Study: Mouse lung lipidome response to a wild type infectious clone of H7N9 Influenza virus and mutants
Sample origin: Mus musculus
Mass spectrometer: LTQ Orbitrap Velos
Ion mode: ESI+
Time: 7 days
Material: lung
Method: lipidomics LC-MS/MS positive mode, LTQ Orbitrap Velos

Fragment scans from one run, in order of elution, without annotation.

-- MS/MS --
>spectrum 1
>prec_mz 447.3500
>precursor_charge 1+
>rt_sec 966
ProductMz,Abund
289.079,100
431.093,72
141.055,58
307.158,37
429.201,20
391.221,15
430.175,12
335.168,12
384.364,6
149.044,6
389.312,6
287.357,5
279.161,5
183.009,4
343.076,4
403.225,4
349.026,3
402.438,3
271.239,3
431.854,3
161.106,3
341.158,3
205.191,3
388.105,2
291.333,2
387.439,2
392.019,2
411.413,2

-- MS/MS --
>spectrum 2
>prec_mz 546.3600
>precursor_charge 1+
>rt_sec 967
ProductMz,Abund
528.335,100
183.962,91
529.343,55
485.334,8
361.251,4
501.360,4
184.847,3
403.233,3
465.258,3
483.308,2

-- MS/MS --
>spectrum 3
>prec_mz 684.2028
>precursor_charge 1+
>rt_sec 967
ProductMz,Abund
359.029,100
341.018,67
355.070,64
221.084,39
225.043,37
429.089,36
149.045,30
285.009,27
184.073,18
299.062,18
239.095,16
281.052,10
400.984,10
167.055,7
475.003,5
223.063,5
418.993,5
147.065,4
207.032,4
549.313,3
267.000,2
123.117,2
514.023,2
652.076,2
104.948,2
552.911,2
388.474,2
182.932,2

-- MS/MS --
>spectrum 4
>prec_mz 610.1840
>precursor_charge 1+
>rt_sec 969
ProductMz,Abund
355.070,100
285.010,31
221.084,27
299.062,19
184.073,16
149.045,16
281.051,14
239.095,12
400.984,12
415.036,10
344.976,6
418.995,6
266.999,4
167.055,4
225.043,3

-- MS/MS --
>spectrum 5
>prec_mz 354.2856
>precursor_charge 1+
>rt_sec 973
ProductMz,Abund
103.018,100
175.050,77
337.171,40
336.362,11
309.205,7
266.954,3
294.132,2

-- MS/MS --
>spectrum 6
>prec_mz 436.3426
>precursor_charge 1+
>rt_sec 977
ProductMz,Abund
391.211,100
418.284,26
307.145,26
282.286,6
419.291,5
373.208,5
322.944,3

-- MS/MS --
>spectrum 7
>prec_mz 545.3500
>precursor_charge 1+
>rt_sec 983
ProductMz,Abund
184.073,100
104.107,43
185.077,19
105.110,9
527.330,6
125.000,4
444.076,2

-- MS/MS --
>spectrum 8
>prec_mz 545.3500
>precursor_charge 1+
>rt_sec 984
ProductMz,Abund
527.404,100
500.334,35
184.093,25
528.472,13
501.352,10
499.381,10
485.314,8
482.446,7
486.552,6
185.154,6
503.716,4
487.292,3
510.416,3
473.768,3
464.319,3
457.350,3
509.241,3
420.420,2
502.570,2
463.231,2
469.390,2

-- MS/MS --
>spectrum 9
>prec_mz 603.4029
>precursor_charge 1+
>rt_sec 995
ProductMz,Abund
545.347,100
518.351,31
585.478,5
540.337,3
546.279,2

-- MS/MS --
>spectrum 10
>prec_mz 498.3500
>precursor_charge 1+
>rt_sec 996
ProductMz,Abund
184.073,100
185.077,38
186.078,31
104.107,5
480.335,3
498.345,3

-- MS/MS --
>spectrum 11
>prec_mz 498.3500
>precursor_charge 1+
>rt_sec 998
ProductMz,Abund
480.369,100
183.996,73
185.017,38
186.031,29
478.378,4
481.386,4
435.371,3
453.434,3
443.140,3

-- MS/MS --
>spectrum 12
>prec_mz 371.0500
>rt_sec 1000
ProductMz,Abund
195.036,100
116.968,14
329.008,11
310.997,10
268.950,8
371.055,6
353.044,4
159.015,3
118.984,2
192.897,2

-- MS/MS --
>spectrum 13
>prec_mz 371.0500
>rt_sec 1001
ProductMz,Abund
328.978,100
259.107,90
355.044,38
241.135,34
147.036,26
353.142,25
128.962,23
195.034,23
295.000,12
329.933,8
311.163,7
268.268,6
352.371,6
326.252,6
111.016,5
325.282,5
286.979,4
353.919,4
362.342,3
355.891,3
268.981,3
281.261,3
313.047,2
228.069,2
243.269,2
308.276,2

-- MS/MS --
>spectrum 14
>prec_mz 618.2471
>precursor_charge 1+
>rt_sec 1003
ProductMz,Abund
305.943,100
600.330,16
549.298,14
306.980,8
601.406,7
346.125,7
573.326,5
541.353,2

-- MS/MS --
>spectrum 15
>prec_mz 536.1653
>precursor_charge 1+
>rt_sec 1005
ProductMz,Abund
299.062,100
281.051,74
149.045,57
415.037,47
344.977,23
359.029,15
167.056,12
221.084,11
341.018,10
223.064,9
326.966,6
239.095,5
225.043,4
147.066,4
184.073,3
355.070,3
503.106,2

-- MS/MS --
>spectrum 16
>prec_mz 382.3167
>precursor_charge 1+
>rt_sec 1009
ProductMz,Abund
103.083,100
175.068,53
364.328,41
337.244,25
365.348,15
319.392,5
324.193,5
300.942,5
347.339,4
308.131,3
339.195,3
220.223,3
309.380,2
354.195,2
329.373,2
325.180,2
306.248,2
335.368,2
327.065,2
284.207,2

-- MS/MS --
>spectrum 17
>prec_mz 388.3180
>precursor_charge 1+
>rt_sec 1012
ProductMz,Abund
343.197,100
325.225,87
371.205,42
370.313,24
269.219,22
307.252,14
285.166,10
309.147,10
330.218,9
163.035,8
255.304,8
291.312,7
267.251,7
332.182,6
283.233,6
247.110,6
225.107,6
353.182,6
169.047,5
109.075,5
332.991,4
352.186,4
346.222,4
231.127,4
325.972,4
251.069,4
316.228,4
261.261,4

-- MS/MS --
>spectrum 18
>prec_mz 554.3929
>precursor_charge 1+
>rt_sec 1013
ProductMz,Abund
509.456,100
537.536,43
496.477,38
536.413,29
491.542,25
413.505,13
473.267,10
498.247,8
495.351,8
455.358,6
327.295,5
546.215,5
284.039,5
519.428,5
494.522,5
451.538,4
229.239,4
449.445,4
456.498,4
415.415,4
477.354,3
315.298,3
255.160,3
508.714,3
471.212,3
347.318,3
479.500,3
469.363,3

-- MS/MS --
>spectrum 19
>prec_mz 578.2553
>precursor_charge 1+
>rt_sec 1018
ProductMz,Abund
322.005,100
560.308,86
518.309,19
267.933,14
293.920,11
488.283,10
449.223,7
249.939,5
504.263,5
323.974,5
520.549,5
515.228,4
559.644,4
561.430,4
497.359,4
501.174,3
278.024,3
321.026,3
535.240,3
519.262,3
262.895,3
533.490,3
569.953,3
437.449,2
460.433,2
506.333,2
234.004,2

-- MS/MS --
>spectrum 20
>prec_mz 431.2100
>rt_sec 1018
ProductMz,Abund
431.212,100
98.984,46
225.044,17
208.953,16
210.950,8
225.068,5
161.073,4
361.027,4
95.026,4
337.194,3
343.016,3
320.919,2
311.295,2
140.986,1
149.045,1
281.129,1
318.924,1

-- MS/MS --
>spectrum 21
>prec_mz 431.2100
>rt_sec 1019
ProductMz,Abund
320.940,100
318.911,44
225.036,37
343.011,23
413.230,21
375.187,21
237.138,13
209.013,9
386.262,9
368.200,8
337.310,7
210.987,6
320.015,6
161.094,5
414.269,5
371.180,5
321.941,4
344.016,4
281.209,4
326.407,3
341.125,3
342.180,3
226.017,3
415.093,3
385.179,3
239.010,3
292.261,3
99.028,3

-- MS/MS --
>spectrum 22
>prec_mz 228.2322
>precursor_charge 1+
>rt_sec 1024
ProductMz,Abund
211.218,100
183.233,47
192.189,30
186.118,30
193.130,23
170.075,20
144.172,15
100.052,14
128.147,12
169.080,11
153.115,11
185.238,10
140.110,7
151.096,7
146.005,7
187.055,7
171.046,7
152.108,5
195.167,5
200.007,4
184.015,4
115.097,3
168.025,3
107.027,3

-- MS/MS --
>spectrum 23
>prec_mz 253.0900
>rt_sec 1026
ProductMz,Abund
235.160,100
211.076,48
194.997,31
217.193,25
151.006,12
193.048,10
169.026,10
207.160,9
197.121,8
225.145,8
175.083,6
125.056,5
236.146,5
137.086,4
141.112,4
123.073,3
163.184,3
183.097,3
135.154,3
226.276,3
227.799,3
133.069,2
127.065,2
177.198,2
211.989,2

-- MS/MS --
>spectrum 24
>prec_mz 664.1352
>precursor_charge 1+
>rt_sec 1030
ProductMz,Abund
646.523,100
608.452,94
647.472,78
479.371,76
607.338,48
184.018,44
619.438,29
518.362,27
606.209,24
645.597,23
629.549,22
590.455,21
604.632,21
618.695,20
566.566,18
605.267,18
641.314,18
649.565,18
601.504,17
517.369,17
603.470,17
549.499,15
533.256,13
621.461,13
637.465,13
507.538,13
552.492,13
565.244,12

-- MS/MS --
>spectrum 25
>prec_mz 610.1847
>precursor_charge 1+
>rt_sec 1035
ProductMz,Abund
355.070,100
285.010,30
221.084,26
299.062,20
149.045,15
281.051,14
184.073,13
239.095,12
400.984,11
415.037,10
418.996,7
344.977,5
167.056,4
266.999,4
225.043,2

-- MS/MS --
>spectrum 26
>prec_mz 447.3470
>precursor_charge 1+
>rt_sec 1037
ProductMz,Abund
431.041,100
289.055,90
141.037,79
307.103,35
429.243,30
85.091,17
183.050,10
148.983,6
402.266,6
386.741,5
384.224,5
391.184,5
265.258,4
287.168,3
261.243,3
259.072,2
389.199,2
366.391,2
405.232,2

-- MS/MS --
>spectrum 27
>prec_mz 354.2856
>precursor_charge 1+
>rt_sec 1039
ProductMz,Abund
103.042,100
175.038,67
337.195,39
336.168,11
309.187,5
267.058,2

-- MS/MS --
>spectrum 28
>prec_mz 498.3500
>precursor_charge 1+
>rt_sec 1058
ProductMz,Abund
184.073,100
104.107,59
185.077,44
186.078,33
498.346,25
105.111,18
480.336,12
315.280,3
106.111,2

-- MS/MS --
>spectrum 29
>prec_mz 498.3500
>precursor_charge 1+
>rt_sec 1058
ProductMz,Abund
480.315,100
479.361,49
184.022,29
185.014,13
104.059,8
186.001,7
480.974,6
478.376,5
105.067,3

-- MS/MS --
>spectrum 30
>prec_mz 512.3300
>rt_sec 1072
ProductMz,Abund
184.073,100
104.107,62
512.332,39
494.323,12
258.110,3
185.078,3
133.086,2

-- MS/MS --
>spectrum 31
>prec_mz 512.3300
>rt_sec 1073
ProductMz,Abund
494.390,100
467.368,31
495.410,28
184.003,25
449.414,12
454.365,12
258.093,6
503.317,5
431.411,5
453.371,4
274.132,2
476.335,2
492.452,2

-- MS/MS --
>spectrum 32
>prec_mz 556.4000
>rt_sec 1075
ProductMz,Abund
498.365,100
415.245,65
539.501,34
538.320,26
497.463,23
493.466,17
511.365,14
475.550,7
184.081,6
477.427,5
457.332,4
520.349,4
286.034,4
335.302,4
499.216,3
300.190,3
465.291,3
321.282,3
255.111,3
400.666,2
339.265,2
429.445,2
405.246,2
547.389,2
301.312,2
461.804,2

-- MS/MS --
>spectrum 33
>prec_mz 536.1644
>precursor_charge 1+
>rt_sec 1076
ProductMz,Abund
299.062,100
281.051,79
149.045,58
415.037,42
344.977,24
359.029,16
221.084,13
167.055,13
223.063,11
341.018,9
104.107,9
326.965,7
184.073,6
239.094,6
225.043,4
147.066,4
355.070,4
459.247,3

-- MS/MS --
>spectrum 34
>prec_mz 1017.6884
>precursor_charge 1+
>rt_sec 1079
ProductMz,Abund
496.367,100
522.374,100
625.502,44
504.383,14
478.348,14
679.358,9
536.455,7
510.453,6
958.675,3
520.551,2

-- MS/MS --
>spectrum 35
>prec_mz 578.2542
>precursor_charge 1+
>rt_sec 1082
ProductMz,Abund
104.107,100
322.015,43
268.004,36
262.941,17
283.999,9
462.283,8
266.064,6
507.241,5
489.229,5
459.245,5
294.020,5
480.292,5
518.311,5
478.330,4
221.006,4
281.983,4
102.091,3
560.319,3
109.101,3
313.273,3
240.100,3
184.074,2
95.086,2
265.988,2

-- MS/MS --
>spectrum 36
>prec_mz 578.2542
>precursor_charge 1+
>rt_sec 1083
ProductMz,Abund
560.307,100
322.038,57
518.389,12
488.348,11
561.413,5
437.349,4
520.404,4
267.996,3
324.103,3
250.035,3
294.068,3
519.318,3
501.270,3
532.369,2
548.324,2
569.700,2

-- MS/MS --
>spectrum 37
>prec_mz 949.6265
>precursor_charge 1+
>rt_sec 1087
ProductMz,Abund
931.781,100
886.693,66
437.244,60
860.309,55
932.841,41
905.586,39
412.351,38
917.814,37
862.853,35
819.862,35
335.721,32
893.533,30
477.423,30
501.512,30
431.174,25
837.521,24
801.418,23
557.335,20
391.192,19
620.536,19
865.694,19
764.552,18
628.212,17
363.274,17
403.034,16
254.179,15
721.385,15
871.648,15

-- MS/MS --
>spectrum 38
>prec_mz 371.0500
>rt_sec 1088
ProductMz,Abund
330.171,100
328.976,55
311.183,38
259.089,31
353.101,15
355.061,11
194.986,10
129.022,8
241.146,7
146.943,6
295.025,5
326.230,4
325.267,4
268.967,3
354.197,3
268.268,3
352.363,2
312.179,2

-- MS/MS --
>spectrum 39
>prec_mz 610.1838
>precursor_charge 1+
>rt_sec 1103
ProductMz,Abund
355.070,100
285.010,29
221.084,27
184.073,21
299.062,18
149.045,17
281.051,15
400.985,11
239.095,11
415.037,8
418.996,5
266.999,5
344.977,4
167.056,3
100.112,2
225.043,2

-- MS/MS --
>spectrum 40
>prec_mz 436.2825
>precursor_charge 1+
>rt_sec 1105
ProductMz,Abund
391.241,100
393.166,36
418.291,12
380.076,6
228.975,5
307.199,4
282.228,4
419.308,2
229.932,2

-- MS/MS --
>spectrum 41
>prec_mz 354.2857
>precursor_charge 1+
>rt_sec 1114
ProductMz,Abund
103.054,100
175.081,81
337.250,38
336.409,13
267.009,6
309.263,5
313.252,4
294.245,2

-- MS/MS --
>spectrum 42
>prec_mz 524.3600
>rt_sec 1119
ProductMz,Abund
506.360,100
505.375,64
184.015,28
185.011,10
507.268,5
186.004,5
479.394,5
504.472,4

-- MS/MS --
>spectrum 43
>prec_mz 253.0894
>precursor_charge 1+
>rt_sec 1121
ProductMz,Abund
235.163,100
211.082,58
217.144,33
195.056,33
169.054,9
193.078,9
207.228,8
197.219,8
236.169,7
123.090,6
137.093,5
177.061,5
225.102,5
209.207,4
151.100,3
119.157,3
111.133,3
163.194,3
149.163,2
121.143,2
140.928,2

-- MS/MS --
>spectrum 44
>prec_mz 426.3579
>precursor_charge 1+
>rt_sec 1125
ProductMz,Abund
426.352,100
367.273,62
381.271,40
265.228,16
283.136,13
311.258,11
297.187,11
269.134,10
255.198,9
247.205,7
408.198,6
409.358,5
157.064,5
241.102,4
325.218,4
366.409,3
368.204,3
227.146,3
363.313,3
384.999,2
195.166,2
167.147,2
163.152,2
382.382,1
144.118,1
209.170,1
149.045,1
181.128,1

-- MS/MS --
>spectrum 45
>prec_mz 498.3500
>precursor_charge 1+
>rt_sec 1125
ProductMz,Abund
184.073,100
104.107,49
185.077,39
186.078,30
498.346,23
437.204,21
105.110,16
480.336,11
167.980,5
106.111,3
315.280,2
125.000,2

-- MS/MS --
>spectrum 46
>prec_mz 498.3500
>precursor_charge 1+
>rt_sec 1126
ProductMz,Abund
480.390,100
184.032,15
437.243,13
185.016,7
481.373,7
435.319,6
186.028,6
453.380,5
104.140,5
478.495,4
479.566,2

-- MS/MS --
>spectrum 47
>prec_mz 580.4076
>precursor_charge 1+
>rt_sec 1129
ProductMz,Abund
184.005,100
535.387,39
522.331,34
562.335,32
439.473,17
524.329,13
517.440,11
563.336,6
482.431,6
520.384,5
499.394,5
466.132,5
521.343,4
352.104,4
463.308,4
504.347,4
544.351,4
518.408,3
298.757,3
323.148,3
124.987,3
258.120,3
506.376,3
519.326,3
550.370,3
364.323,3
572.031,2
478.423,2

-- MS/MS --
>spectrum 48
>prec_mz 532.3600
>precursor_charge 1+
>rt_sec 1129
ProductMz,Abund
375.173,100
431.235,72
487.298,27
391.312,10
100.112,7
319.110,4
389.306,2

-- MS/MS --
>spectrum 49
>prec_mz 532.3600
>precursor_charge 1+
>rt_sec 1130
ProductMz,Abund
487.283,100
431.252,21
391.284,12
488.221,4
514.390,3
515.404,3
469.352,3
375.238,2
390.344,2

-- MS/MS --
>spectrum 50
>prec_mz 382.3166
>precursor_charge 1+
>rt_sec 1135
ProductMz,Abund
364.389,100
103.124,94
175.063,40
337.304,27
346.313,12
365.336,12
340.302,8
319.166,7
347.347,6
338.282,5
181.185,4
318.208,4
323.271,4
350.423,4
207.092,4
196.143,3
308.321,3
241.258,3
279.053,3
281.273,3
325.132,3
348.243,3
301.084,2
173.189,2
305.305,2
341.173,2
179.109,2
220.193,2

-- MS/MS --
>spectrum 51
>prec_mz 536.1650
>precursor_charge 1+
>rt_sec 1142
ProductMz,Abund
299.062,100
281.051,76
149.045,59
415.037,38
344.977,27
359.029,16
195.003,16
185.128,15
167.056,13
389.353,12
221.085,12
341.018,11
320.295,10
223.064,9
184.073,9
341.305,8
110.097,7
326.966,6
176.993,6
239.096,5
104.107,5
147.066,5
225.043,4
199.145,3
116.071,3
391.370,3
355.070,3
390.356,3
